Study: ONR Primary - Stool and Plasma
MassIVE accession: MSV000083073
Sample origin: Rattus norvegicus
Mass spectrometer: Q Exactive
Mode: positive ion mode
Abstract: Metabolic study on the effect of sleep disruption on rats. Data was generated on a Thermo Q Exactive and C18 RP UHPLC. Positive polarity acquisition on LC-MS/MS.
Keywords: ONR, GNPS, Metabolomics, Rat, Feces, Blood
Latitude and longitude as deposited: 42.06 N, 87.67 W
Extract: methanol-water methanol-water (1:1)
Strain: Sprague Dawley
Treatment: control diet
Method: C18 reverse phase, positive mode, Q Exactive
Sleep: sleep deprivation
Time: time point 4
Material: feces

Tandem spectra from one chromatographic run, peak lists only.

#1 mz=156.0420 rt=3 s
m=72.938 h=28; m=74.097 h=14; m=90.948 h=18; m=108.959 h=4; m=113.964 h=42; m=114.966 h=3
m=115.964 h=3; m=130.063 h=12; m=131.974 h=33; m=156.042 h=100

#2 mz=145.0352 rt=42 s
m=72.081 h=11; m=84.960 h=12; m=97.008 h=11; m=102.970 h=3; m=104.009 h=2; m=112.112 h=3
m=120.981 h=2; m=122.019 h=100; m=145.035 h=6

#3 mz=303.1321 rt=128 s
m=72.081 h=20; m=86.097 h=18; m=120.081 h=5; m=143.118 h=21; m=157.133 h=6; m=303.131 h=100

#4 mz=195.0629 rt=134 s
m=58.066 h=30; m=69.035 h=5; m=107.050 h=5; m=116.968 h=6; m=135.044 h=100; m=136.047 h=11

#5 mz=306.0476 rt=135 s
m=84.081 h=5; m=84.941 h=4; m=228.160 h=6; m=258.044 h=13; m=291.024 h=17; m=306.047 h=100

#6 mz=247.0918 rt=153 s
m=59.001 h=4; m=70.066 h=10; m=122.097 h=13; m=124.087 h=16; m=159.039 h=7; m=205.044 h=8
m=229.082 h=10; m=231.993 h=6; m=247.092 h=100

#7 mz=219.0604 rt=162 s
m=60.045 h=4; m=62.982 h=8; m=117.070 h=7; m=120.081 h=7; m=209.076 h=12; m=219.060 h=100

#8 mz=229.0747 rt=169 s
m=56.054 h=5; m=57.971 h=6; m=70.066 h=13; m=86.097 h=9; m=98.886 h=6; m=159.033 h=10
m=168.066 h=7; m=182.154 h=19; m=229.074 h=100

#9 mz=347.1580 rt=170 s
m=86.097 h=10; m=139.053 h=5; m=154.144 h=5; m=180.102 h=16; m=204.063 h=32; m=329.211 h=7
m=347.157 h=100

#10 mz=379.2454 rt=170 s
m=77.110 h=5; m=86.097 h=7; m=110.071 h=4; m=120.045 h=25; m=157.001 h=4; m=257.781 h=5
m=327.886 h=5; m=379.246 h=100

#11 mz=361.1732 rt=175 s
m=54.997 h=5; m=86.976 h=5; m=89.119 h=5; m=105.865 h=6; m=108.852 h=7; m=148.073 h=23
m=289.783 h=6; m=361.168 h=100

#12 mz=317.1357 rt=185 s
m=83.108 h=6; m=86.097 h=7; m=95.086 h=8; m=299.201 h=14; m=317.135 h=100
